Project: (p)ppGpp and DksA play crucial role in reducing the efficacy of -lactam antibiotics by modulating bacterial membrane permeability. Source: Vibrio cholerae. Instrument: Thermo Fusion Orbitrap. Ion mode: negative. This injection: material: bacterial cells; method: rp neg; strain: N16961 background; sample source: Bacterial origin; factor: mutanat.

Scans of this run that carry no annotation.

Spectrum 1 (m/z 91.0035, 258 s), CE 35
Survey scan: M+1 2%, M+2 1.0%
50.134	93
51.425	93
53.663	95
89.294	100

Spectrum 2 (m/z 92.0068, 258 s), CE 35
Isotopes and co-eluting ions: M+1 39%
55.350	100
68.319	87
83.928	82

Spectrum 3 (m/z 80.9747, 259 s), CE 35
50.474	100
55.621	93
55.877	71

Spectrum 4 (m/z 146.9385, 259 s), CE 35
61.988	100

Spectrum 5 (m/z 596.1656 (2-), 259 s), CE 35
78.959	70
96.969	11
111.020	18
158.925	39
176.936	7
272.957	24
305.018	11
323.028	13
384.984	21
402.995	45
442.194	17
586.658	7
587.159	6
596.165	100
603.263	20
604.265	7
788.331	15
789.335	7

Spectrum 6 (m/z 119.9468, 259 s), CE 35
61.988	100
67.155	8
70.125	8
77.569	10
108.927	10

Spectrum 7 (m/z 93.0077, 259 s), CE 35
76.292	100
80.072	94

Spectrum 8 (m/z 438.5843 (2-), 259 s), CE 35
64.611	16
78.959	100
94.493	18
96.207	16
96.969	18
99.970	16
128.035	66
133.093	19
158.925	61
256.893	19
305.018	16
323.028	25
384.984	23
402.995	74
403.998	18
438.584	32
474.174	20
524.718	16

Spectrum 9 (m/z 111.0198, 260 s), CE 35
51.300	87
51.457	80
52.875	91
70.465	79
90.939	82
111.020	100

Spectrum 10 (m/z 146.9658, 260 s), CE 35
61.988	100

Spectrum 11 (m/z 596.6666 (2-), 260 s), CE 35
78.959	85
96.969	14
111.020	22
158.925	49
176.936	10
272.957	24
305.018	10
323.028	14
384.984	21
402.995	39
403.997	12
442.194	14
443.199	10
587.159	9
596.666	100
603.263	14
604.266	12
789.334	14

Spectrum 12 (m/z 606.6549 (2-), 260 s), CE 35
78.959	43
96.969	8
111.020	8
158.925	20
272.957	14
305.018	5
312.950	6
323.028	8
384.984	11
402.994	34
424.978	10
464.176	4
482.186	4
606.654	100
625.244	13
788.327	4
810.313	14
811.316	4

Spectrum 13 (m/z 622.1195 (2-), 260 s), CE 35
78.959	47
111.020	41
158.925	28
173.561	21
323.029	14
341.183	16
344.887	13
384.984	18
402.995	91
413.908	25
456.913	64
564.587	37
565.093	14
571.091	23
578.130	16
600.124	100
600.627	47
622.120	62

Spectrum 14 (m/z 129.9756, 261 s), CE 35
61.988	100

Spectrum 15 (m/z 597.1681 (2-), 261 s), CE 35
78.959	100
96.969	17
111.020	22
158.925	58
272.957	25
323.028	16
384.984	23
402.995	48
403.997	17
404.998	12
442.194	15
443.197	10
587.658	11
597.167	93
603.264	12
604.264	15
605.268	13
790.337	15

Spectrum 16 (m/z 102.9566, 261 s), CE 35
50.190	87
52.103	94
56.871	75
58.879	78
59.647	76
63.717	100
63.779	99
65.838	95
74.875	89
77.677	80
82.962	92
91.504	95
96.311	95
100.757	95

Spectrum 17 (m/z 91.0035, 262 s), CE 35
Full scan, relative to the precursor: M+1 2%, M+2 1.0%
52.925	84
52.938	100
78.995	99
89.106	98

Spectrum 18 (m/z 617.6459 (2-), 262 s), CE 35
78.959	41
96.969	9
109.136	8
135.735	8
176.445	9
191.316	8
250.469	9
259.773	9
312.949	10
323.029	14
368.681	9
377.408	9
442.158	8
559.314	10
617.645	100
666.267	10
899.880	9
1066.431	8

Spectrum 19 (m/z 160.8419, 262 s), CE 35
78.890	27
89.865	24
104.986	44
131.031	31
157.997	30
160.842	100

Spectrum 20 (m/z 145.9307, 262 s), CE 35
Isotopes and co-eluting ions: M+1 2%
61.988	100
88.977	26
100.038	32
100.933	35
120.900	27

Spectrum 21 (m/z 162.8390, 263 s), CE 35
61.988	30
72.977	23
112.995	21
118.992	27
162.839	100

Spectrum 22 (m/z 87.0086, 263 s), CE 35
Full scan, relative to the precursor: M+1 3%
50.016	80
50.069	73
55.012	69
55.891	86
57.088	69
58.888	69
61.919	100
63.903	75
66.913	78
66.943	73
67.973	76
68.037	83
68.895	79
72.037	79
75.053	80
81.030	73
82.986	88
87.009	92

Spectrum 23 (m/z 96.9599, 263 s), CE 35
50.039	6
60.949	6
78.959	63
79.957	54
96.960	100

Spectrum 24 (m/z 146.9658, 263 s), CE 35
61.988	100

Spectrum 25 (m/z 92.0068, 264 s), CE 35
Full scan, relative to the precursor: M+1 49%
52.593	79
53.766	75
54.146	80
59.720	86
66.960	100
68.880	80
73.106	95
90.293	81

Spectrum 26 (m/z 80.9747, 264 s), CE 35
50.559	88
51.381	100
56.188	96
73.357	94
73.583	77
79.149	86
79.278	94

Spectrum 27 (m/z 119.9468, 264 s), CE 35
60.938	9
61.044	7
61.988	100
75.927	8
115.937	9

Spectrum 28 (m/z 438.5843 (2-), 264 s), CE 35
73.360	23
78.959	100
85.634	22
89.333	23
96.969	33
128.035	64
131.380	25
142.614	21
158.925	35
229.118	24
272.958	26
323.028	25
345.130	29
385.135	25
402.996	67
589.200	23
812.895	24
841.526	23

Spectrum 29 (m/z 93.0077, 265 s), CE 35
50.385	100
61.800	88
65.433	84
81.254	84
84.366	86

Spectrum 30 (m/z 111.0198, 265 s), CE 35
66.518	50
69.122	60
94.105	54
106.988	50
111.020	100
